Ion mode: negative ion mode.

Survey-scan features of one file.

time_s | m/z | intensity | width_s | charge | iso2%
376 | 521.342 | 2.2e1 | 5 | - | -
376 | 173.876 | 1.3e1 | 4 | - | -
376 | 118.998 | 1.1e1 | 8 | - | -
376 | 807.293 | 7.1e0 | 4 | - | -
376 | 151.927 | 6.1e0 | 5 | - | -
376 | 429.207 | 5.1e0 | 4 | - | -
377 | 565.347 | 8.1e0 | 4 | - | -
377 | 165.910 | 5.9e0 | 4 | - | -
378 | 144.932 | 1.1e1 | 3 | - | -
378 | 118.998 | 1.1e1 | 8 | - | -
378 | 573.269 | 1.5e1 | 4 | - | -
378 | 572.242 | 1.4e1 | 4 | - | -
379 | 561.338 | 1.8e1 | 3 | - | -
379 | 100.936 | 1.8e1 | 5 | - | -
379 | 218.875 | 9.1e0 | 3 | - | -
379 | 135.902 | 7.6e0 | 4 | - | -
379 | 939.379 | 6.1e0 | 9 | - | -
380 | 795.333 | 5.1e0 | 5 | - | -
380 | 115.927 | 2.1e1 | 5 | - | -
380 | 117.932 | 1.5e1 | 8 | - | -
380 | 139.120 | 8.1e0 | 4 | - | -
380 | 761.283 | 5.1e0 | 4 | - | -
381 | 145.934 | 1.7e1 | 6 | - | -
381 | 633.243 | 1.0e1 | 3 | - | -
381 | 659.273 | 2.3e1 | 5 | - | -
381 | 134.991 | 1.6e1 | 9 | - | -
382 | 613.136 | 1.3e1 | 4 | - | -
382 | 179.112 | 4.5e1 | 6 | - | -
382 | 438.032 | 3.2e1 | 4 | - | -
382 | 223.100 | 2.9e1 | 5 | - | -
382 | 596.120 | 1.2e1 | 4 | - | -
382 | 553.126 | 6.1e0 | 3 | - | -
383 | 641.125 | 5.1e1 | 7 | - | -
383 | 206.981 | 2.4e1 | 7 | - | -
383 | 677.137 | 1.5e1 | 4 | - | -
383 | 117.929 | 1.4e1 | 4 | - | -
383 | 135.122 | 1.3e1 | 4 | - | -
383 | 203.056 | 7.1e0 | 6 | - | -
383 | 612.117 | 2.1e1 | 5 | - | -
383 | 190.932 | 1.5e1 | 4 | - | -
383 | 712.046 | 1.4e1 | 3 | - | -
383 | 750.314 | 5.1e0 | 5 | - | -
384 | 173.871 | 1.3e1 | 4 | - | -
384 | 501.303 | 1.1e1 | 6 | - | -
384 | 180.113 | 6.3e0 | 4 | - | -
384 | 617.270 | 4.5e1 | 5 | - | -
384 | 103.921 | 1.5e1 | 9 | - | -
384 | 144.926 | 1.5e1 | 11 | - | -
384 | 133.016 | 1.0e1 | 5 | - | -
385 | 621.281 | 5.1e0 | 3 | - | -
385 | 393.028 | 8.1e0 | 4 | - | -
385 | 178.975 | 7.4e0 | 3 | - | -
386 | 438.026 | 3.6e1 | 4 | - | -
386 | 117.934 | 2.0e1 | 6 | - | -
386 | 144.930 | 1.1e1 | 9 | - | -
387 | 591.170 | 1.5e1 | 3 | - | -
387 | 174.878 | 1.1e1 | 4 | - | -
388 | 492.103 | 2.9e1 | 7 | - | -
388 | 218.871 | 1.4e1 | 4 | - | -
388 | 631.237 | 5.1e0 | 4 | - | -
389 | 114.946 | 9.1e0 | 3 | - | -
389 | 187.860 | 6.8e0 | 3 | - | -
389 | 102.951 | 3.1e1 | 28 | - | -
389 | 229.022 | 8.1e0 | 3 | - | -
389 | 101.941 | 7.5e0 | 4 | - | -
390 | 623.207 | 5.0e1 | 5 | - | -
390 | 162.989 | 1.9e1 | 6 | - | -
390 | 146.941 | 1.7e1 | 3 | - | -
390 | 118.999 | 8.1e0 | 6 | - | -
390 | 476.111 | 7.9e0 | 4 | - | -
390 | 789.254 | 5.1e0 | 5 | - | -
390 | 617.300 | 1.9e1 | 3 | - | -
391 | 610.111 | 1.2e1 | 4 | - | -
391 | 178.979 | 1.2e1 | 4 | - | -
391 | 160.910 | 5.8e0 | 3 | - | -
392 | 118.993 | 9.9e0 | 5 | - | -
392 | 677.131 | 1.2e1 | 7 | - | -
392 | 114.939 | 9.1e0 | 4 | - | -
393 | 115.921 | 2.4e1 | 4 | - | -
393 | 101.944 | 8.2e0 | 5 | - | -
393 | 193.099 | 5.1e0 | 3 | - | -
393 | 112.986 | 7.1e0 | 3 | - | -
394 | 145.929 | 1.5e1 | 7 | - | -
394 | 493.091 | 8.1e0 | 4 | - | -
394 | 744.267 | 7.1e0 | 4 | - | -
395 | 102.953 | 3.3e1 | 12 | - | -
395 | 173.878 | 1.7e1 | 9 | - | -
395 | 162.984 | 1.6e1 | 6 | - | -
395 | 174.885 | 1.2e1 | 5 | - | -
395 | 612.096 | 1.0e1 | 5 | - | -
395 | 101.940 | 8.1e0 | 3 | - | -
395 | 205.122 | 6.1e0 | 3 | - | -
395 | 125.932 | 1.2e1 | 4 | - | -
396 | 352.860 | 7.8e0 | 5 | - | -
396 | 103.921 | 1.6e1 | 8 | - | -
396 | 563.357 | 9.1e0 | 3 | - | -
397 | 605.348 | 1.9e1 | 6 | - | -
397 | 179.113 | 1.3e1 | 6 | - | -
397 | 133.015 | 7.1e0 | 6 | - | -
397 | 135.908 | 5.1e0 | 6 | - | -
398 | 173.873 | 1.6e1 | 5 | - | -
399 | 183.017 | 1.8e1 | 5 | - | -
399 | 112.984 | 5.5e0 | 4 | - | -
400 | 117.932 | 2.0e1 | 10 | - | -
400 | 561.330 | 1.2e1 | 6 | 1 | -
400 | 118.998 | 9.1e0 | 10 | - | -
400 | 661.243 | 2.0e1 | 5 | - | -
400 | 677.272 | 1.6e1 | 4 | - | -
400 | 190.930 | 1.6e1 | 12 | - | -
400 | 585.287 | 7.1e0 | 5 | - | -
401 | 162.989 | 1.4e1 | 6 | - | -
401 | 583.259 | 1.4e1 | 6 | - | -
401 | 178.978 | 1.1e1 | 5 | - | -
401 | 492.110 | 8.1e0 | 2 | - | -
402 | 147.896 | 6.7e0 | 3 | - | -
402 | 571.260 | 8.5e0 | 5 | - | -
403 | 601.278 | 3.9e1 | 2 | - | -
403 | 171.880 | 6.1e0 | 4 | - | -
403 | 604.342 | 1.6e1 | 3 | - | -
403 | 534.065 | 1.4e1 | 5 | - | -
403 | 619.333 | 9.9e0 | 9 | - | -
404 | 103.923 | 2.0e1 | 12 | - | -
404 | 183.016 | 1.7e1 | 7 | - | -
404 | 646.257 | 2.1e1 | 7 | - | -
404 | 162.987 | 1.8e1 | 7 | - | -
404 | 144.926 | 1.1e1 | 4 | - | -
405 | 206.977 | 2.5e1 | 5 | - | -
405 | 174.878 | 1.4e1 | 6 | - | -
405 | 506.121 | 2.2e1 | 6 | - | -
406 | 853.354 | 6.1e0 | 4 | - | -
406 | 144.928 | 1.2e1 | 7 | - | -
407 | 125.879 | 6.1e0 | 4 | - | -
408 | 445.135 | 3.3e1 | 6 | - | -
408 | 603.344 | 2.7e1 | 7 | - | -
408 | 112.988 | 1.1e1 | 3 | - | -
409 | 446.144 | 2.2e1 | 6 | - | -
410 | 174.883 | 1.2e1 | 7 | - | -
410 | 262.864 | 9.1e0 | 5 | - | -
410 | 190.926 | 1.0e1 | 5 | - | -
410 | 127.931 | 5.1e0 | 4 | - | -
411 | 134.901 | 5.5e0 | 4 | - | -
412 | 183.014 | 1.6e1 | 3 | - | -
412 | 445.145 | 1.9e1 | 7 | - | -
412 | 469.782 | 7.0e0 | 4 | - | -
413 | 218.875 | 1.5e1 | 6 | - | -
413 | 100.935 | 2.2e1 | 27 | - | -
413 | 125.935 | 1.3e1 | 5 | - | -
413 | 235.924 | 7.1e0 | 4 | - | -
413 | 134.897 | 6.1e0 | 6 | - | -
413 | 130.887 | 5.1e0 | 3 | - | -
413 | 173.928 | 5.1e0 | 4 | - | -
415 | 146.937 | 2.0e1 | 5 | - | -
415 | 134.897 | 6.1e0 | 6 | - | -
415 | 178.979 | 1.2e1 | 6 | - | -
415 | 118.995 | 8.1e0 | 4 | - | -
415 | 155.865 | 5.0e0 | 4 | - | -
416 | 115.923 | 3.3e1 | 28 | - | -
416 | 445.157 | 2.2e1 | 5 | - | -
416 | 117.931 | 1.7e1 | 11 | - | -
417 | 146.945 | 2.2e1 | 4 | - | -
417 | 535.292 | 1.0e1 | 2 | - | -
417 | 171.937 | 7.4e0 | 4 | - | -
417 | 183.022 | 1.2e1 | 5 | - | -
418 | 174.876 | 1.9e1 | 7 | - | -
418 | 134.994 | 1.2e1 | 4 | - | -
419 | 190.932 | 1.3e1 | 5 | - | -
419 | 145.936 | 1.9e1 | 6 | - | -
420 | 101.937 | 1.1e1 | 8 | - | -
420 | 134.904 | 7.4e0 | 6 | - | -
420 | 162.991 | 2.3e1 | 5 | - | -
420 | 173.875 | 1.7e1 | 8 | - | -
420 | 125.876 | 7.3e0 | 5 | - | -
420 | 165.905 | 7.1e0 | 3 | - | -
421 | 262.870 | 1.1e1 | 4 | - | -
421 | 217.872 | 1.0e1 | 4 | - | -
421 | 112.986 | 7.4e0 | 8 | - | -
421 | 519.300 | 6.1e0 | 2 | - | -
423 | 115.926 | 3.7e1 | 9 | - | -
423 | 144.928 | 2.3e1 | 4 | - | -
423 | 178.981 | 1.0e1 | 4 | - | -
423 | 162.900 | 8.1e0 | 5 | - | -
423 | 145.933 | 1.7e1 | 10 | - | -
423 | 127.872 | 5.1e0 | 7 | - | -
424 | 135.904 | 8.1e0 | 3 | - | -
424 | 183.018 | 1.8e1 | 5 | - | -
424 | 134.990 | 1.7e1 | 14 | - | -
425 | 677.136 | 6.1e0 | 5 | - | -
425 | 172.869 | 1.0e1 | 5 | - | -
426 | 162.986 | 1.8e1 | 5 | - | -
426 | 114.937 | 1.1e1 | 6 | - | -
426 | 229.030 | 6.1e0 | 5 | - | -
426 | 103.922 | 1.7e1 | 10 | - | -
426 | 118.941 | 1.0e1 | 6 | - | -
427 | 125.877 | 7.1e0 | 6 | - | -
427 | 352.857 | 1.3e1 | 4 | - | -
428 | 173.873 | 1.5e1 | 3 | - | -
429 | 146.943 | 1.9e1 | 8 | - | -
429 | 190.928 | 1.2e1 | 5 | - | -
429 | 134.991 | 1.3e1 | 4 | - | -
430 | 183.018 | 1.2e1 | 3 | - | -
431 | 127.942 | 7.1e0 | 5 | - | -
431 | 102.951 | 3.3e1 | 27 | - | -
431 | 206.977 | 3.1e1 | 20 | - | -
432 | 118.999 | 1.2e1 | 7 | - | -
432 | 262.865 | 9.0e0 | 4 | - | -
432 | 101.944 | 1.6e1 | 4 | - | -
432 | 613.269 | 5.1e0 | 4 | - | -
433 | 190.933 | 1.2e1 | 4 | - | -
433 | 117.932 | 2.3e1 | 7 | - | -
433 | 104.932 | 5.1e0 | 7 | - | -
434 | 187.975 | 7.1e0 | 4 | - | -
435 | 145.936 | 2.2e1 | 5 | - | -
435 | 165.905 | 5.1e0 | 3 | - | -
435 | 547.358 | 9.1e0 | 5 | - | -
436 | 134.995 | 1.3e1 | 4 | - | -
436 | 469.796 | 5.1e0 | 4 | - | -
436 | 134.988 | 1.4e1 | 7 | - | -
437 | 144.924 | 1.9e1 | 6 | - | -
437 | 183.018 | 1.4e1 | 4 | - | -
437 | 187.854 | 1.0e1 | 4 | - | -
438 | 101.938 | 9.0e0 | 5 | - | -
439 | 242.180 | 6.1e1 | 9 | - | -
440 | 171.942 | 7.1e0 | 4 | - | -
440 | 127.874 | 7.1e0 | 3 | - | -
440 | 123.904 | 6.1e0 | 8 | - | -
440 | 233.913 | 5.9e0 | 6 | - | -
441 | 174.880 | 1.8e1 | 4 | - | -
441 | 476.107 | 1.8e1 | 5 | - | -
442 | 134.992 | 1.7e1 | 5 | - | -
442 | 162.984 | 1.6e1 | 4 | - | -
442 | 112.988 | 8.3e0 | 4 | - | -
442 | 135.901 | 8.1e0 | 6 | - | -
442 | 144.928 | 2.2e1 | 7 | - | -
444 | 458.159 | 2.0e1 | 4 | - | -
444 | 190.873 | 5.1e0 | 6 | - | -
444 | 145.934 | 2.1e1 | 9 | - | -
444 | 218.875 | 1.2e1 | 5 | - | -
444 | 378.789 | 5.1e0 | 7 | - | -
445 | 137.012 | 4.1e1 | 30 | - | -
445 | 117.929 | 1.9e1 | 6 | - | -
446 | 115.923 | 4.2e1 | 26 | - | -
446 | 100.935 | 2.9e1 | 22 | - | -
446 | 206.974 | 2.4e1 | 6 | - | -
446 | 125.933 | 1.4e1 | 6 | - | -
446 | 577.303 | 1.3e1 | 4 | - | -
446 | 169.884 | 5.1e0 | 3 | - | -
447 | 146.943 | 1.6e1 | 6 | - | -
447 | 114.942 | 1.3e1 | 4 | - | -
448 | 262.864 | 1.3e1 | 4 | - | -
448 | 147.896 | 6.4e0 | 4 | - | -
448 | 169.884 | 5.1e0 | 3 | - | -
448 | 210.955 | 5.1e0 | 2 | - | -
449 | 125.929 | 1.1e1 | 5 | - | -
449 | 134.900 | 9.1e0 | 5 | - | -
449 | 125.881 | 6.6e0 | 6 | - | -
450 | 112.990 | 1.0e1 | 6 | - | -
451 | 118.938 | 1.2e1 | 11 | - | -
452 | 178.983 | 1.0e1 | 4 | - | -
452 | 206.977 | 2.9e1 | 7 | - | -
452 | 199.858 | 5.1e0 | 3 | - | -
453 | 144.924 | 1.7e1 | 7 | - | -
453 | 576.066 | 1.1e1 | 4 | - | -
454 | 145.934 | 1.6e1 | 5 | - | -
454 | 137.012 | 4.1e1 | 26 | - | -
454 | 101.945 | 1.1e1 | 6 | - | -
455 | 134.995 | 1.5e1 | 4 | - | -
455 | 183.021 | 1.5e1 | 6 | - | -
455 | 677.120 | 8.1e0 | 4 | - | -
455 | 171.934 | 7.1e0 | 7 | - | -
455 | 117.935 | 2.2e1 | 9 | - | -
456 | 115.926 | 3.8e1 | 8 | - | -
456 | 134.896 | 1.0e1 | 6 | - | -
457 | 103.925 | 1.8e1 | 19 | - | -
457 | 190.931 | 1.2e1 | 6 | - | -
458 | 123.905 | 6.1e0 | 3 | - | -
459 | 117.932 | 2.0e1 | 7 | - | -
460 | 144.927 | 1.7e1 | 8 | - | -
460 | 118.932 | 8.1e0 | 6 | - | -
460 | 183.016 | 8.4e0 | 5 | - | -
460 | 136.902 | 6.1e0 | 6 | - | -
461 | 143.113 | 6.1e0 | 4 | - | -
461 | 178.980 | 1.3e1 | 7 | - | -
461 | 187.854 | 8.9e0 | 7 | - | -
462 | 206.977 | 3.1e1 | 10 | - | -
462 | 114.938 | 1.6e1 | 3 | - | -
462 | 103.921 | 2.0e1 | 9 | - | -
462 | 125.874 | 7.1e0 | 6 | - | -
463 | 100.936 | 2.4e1 | 6 | - | -
463 | 425.104 | 6.1e0 | 5 | - | -
465 | 134.989 | 1.3e1 | 7 | - | -
465 | 128.934 | 5.1e0 | 3 | - | -
466 | 146.943 | 2.1e1 | 11 | - | -
466 | 135.904 | 1.1e1 | 3 | - | -
466 | 476.114 | 5.1e0 | 4 | - | -
468 | 190.925 | 1.0e1 | 3 | - | -
468 | 145.935 | 2.0e1 | 11 | - | -
468 | 101.940 | 1.4e1 | 5 | - | -
469 | 218.879 | 1.1e1 | 8 | - | -
470 | 103.927 | 1.3e1 | 5 | - | -
470 | 187.852 | 8.1e0 | 4 | - | -
471 | 112.987 | 7.1e0 | 12 | - | -
471 | 425.228 | 6.1e0 | 8 | - | -
471 | 134.901 | 1.1e1 | 12 | - | -
472 | 173.875 | 1.9e1 | 5 | - | -
472 | 134.990 | 1.1e1 | 3 | - | -
472 | 127.874 | 9.1e0 | 4 | - | -
472 | 272.793 | 9.1e0 | 3 | - | -
472 | 206.975 | 3.8e1 | 4 | - | -
473 | 562.099 | 2.0e1 | 8 | - | -
473 | 180.979 | 8.1e0 | 4 | - | -
473 | 143.993 | 7.1e0 | 6 | - | -
474 | 117.931 | 2.2e1 | 6 | - | -
474 | 101.940 | 1.8e1 | 4 | - | -
474 | 114.939 | 1.5e1 | 3 | - | -
474 | 217.865 | 1.0e1 | 3 | - | -
474 | 187.857 | 6.9e0 | 4 | - | -
475 | 144.929 | 2.2e1 | 13 | - | -
475 | 136.895 | 6.1e0 | 7 | - | -
475 | 162.986 | 1.7e1 | 6 | - | -
476 | 146.888 | 6.1e0 | 4 | - | -
476 | 118.999 | 6.1e0 | 6 | - | -
476 | 272.792 | 7.1e0 | 7 | - | -
477 | 102.953 | 3.0e1 | 4 | - | -
477 | 206.979 | 3.5e1 | 5 | - | -
478 | 183.020 | 1.6e1 | 4 | - | -
478 | 171.934 | 5.9e0 | 7 | - | -
479 | 130.893 | 4.9e0 | 7 | - | -
479 | 178.981 | 1.6e1 | 11 | - | -
480 | 562.105 | 5.7e1 | 9 | - | -
480 | 563.111 | 5.3e1 | 9 | - | -
480 | 555.288 | 1.1e1 | 3 | - | -
481 | 125.877 | 1.1e1 | 3 | - | -
481 | 128.931 | 1.0e1 | 3 | - | -
481 | 127.945 | 6.1e0 | 6 | - | -
481 | 112.988 | 5.5e0 | 6 | - | -
482 | 174.882 | 1.8e1 | 12 | - | -
482 | 101.943 | 9.1e0 | 3 | - | -
483 | 118.996 | 1.1e1 | 6 | - | -
484 | 134.897 | 1.0e1 | 5 | - | -
484 | 187.982 | 7.1e0 | 5 | - | -
484 | 518.102 | 8.1e0 | 4 | - | -
485 | 127.944 | 7.1e0 | 5 | - | -
486 | 517.111 | 1.1e1 | 6 | - | -
486 | 469.798 | 6.9e0 | 3 | - | -
486 | 187.853 | 6.7e0 | 4 | - | -
486 | 112.985 | 8.1e0 | 3 | - | -
487 | 206.975 | 2.4e1 | 9 | - | -
487 | 103.923 | 1.9e1 | 14 | - | -
487 | 679.029 | 6.2e0 | 4 | - | -
487 | 170.875 | 5.1e0 | 3 | - | -
488 | 115.923 | 4.8e1 | 35 | - | -
488 | 137.012 | 4.3e1 | 12 | - | -
488 | 218.871 | 1.2e1 | 4 | - | -
489 | 118.998 | 9.1e0 | 4 | - | -
489 | 476.082 | 7.1e0 | 4 | - | -
489 | 263.875 | 7.2e0 | 3 | - | -
490 | 117.931 | 2.8e1 | 6 | - | -
490 | 178.982 | 1.1e1 | 5 | - | -
490 | 634.041 | 7.1e0 | 6 | - | -
490 | 162.989 | 1.6e1 | 5 | - | -
491 | 146.891 | 5.1e0 | 9 | - | -
492 | 206.977 | 3.0e1 | 3 | - | -
492 | 125.933 | 1.5e1 | 12 | - | -
492 | 171.880 | 6.1e0 | 3 | - | -
493 | 145.934 | 2.6e1 | 22 | - | -
493 | 151.930 | 6.1e0 | 3 | - | -
493 | 147.896 | 5.1e0 | 2 | - | -
494 | 137.011 | 4.5e1 | 7 | - | -
494 | 134.897 | 1.0e1 | 9 | - | -
495 | 561.109 | 5.1e0 | 3 | - | -
495 | 117.934 | 2.0e1 | 4 | - | -
495 | 172.869 | 1.4e1 | 5 | - | -
495 | 517.103 | 1.1e1 | 5 | - | -
495 | 469.788 | 6.6e0 | 5 | - | -
497 | 173.875 | 1.8e1 | 7 | - | -
497 | 162.986 | 1.6e1 | 5 | - | -
498 | 114.939 | 2.3e1 | 4 | - | -
498 | 183.020 | 1.3e1 | 4 | - | -
498 | 125.874 | 6.5e0 | 6 | - | -
499 | 118.994 | 1.1e1 | 6 | - | -
499 | 190.928 | 1.0e1 | 4 | - | -
499 | 117.931 | 2.7e1 | 12 | - | -
499 | 469.773 | 7.1e0 | 5 | - | -
500 | 146.940 | 2.6e1 | 5 | - | -
501 | 262.857 | 1.2e1 | 7 | - | -
501 | 101.944 | 1.3e1 | 6 | - | -
501 | 154.945 | 9.1e0 | 4 | - | -
502 | 206.979 | 3.0e1 | 22 | - | -
502 | 125.931 | 2.0e1 | 14 | - | -
503 | 145.935 | 1.6e1 | 3 | - | -
503 | 112.989 | 1.0e1 | 8 | - | -
503 | 118.932 | 1.0e1 | 4 | - | -
504 | 114.934 | 8.9e0 | 7 | - | -
504 | 235.929 | 8.1e0 | 4 | - | -
504 | 187.979 | 6.1e0 | 6 | - | -
504 | 169.877 | 6.1e0 | 5 | - | -
505 | 146.943 | 1.6e1 | 3 | - | -
505 | 102.951 | 3.6e1 | 40 | - | -
505 | 135.907 | 9.1e0 | 6 | - | -
505 | 172.865 | 7.3e0 | 7 | - | -
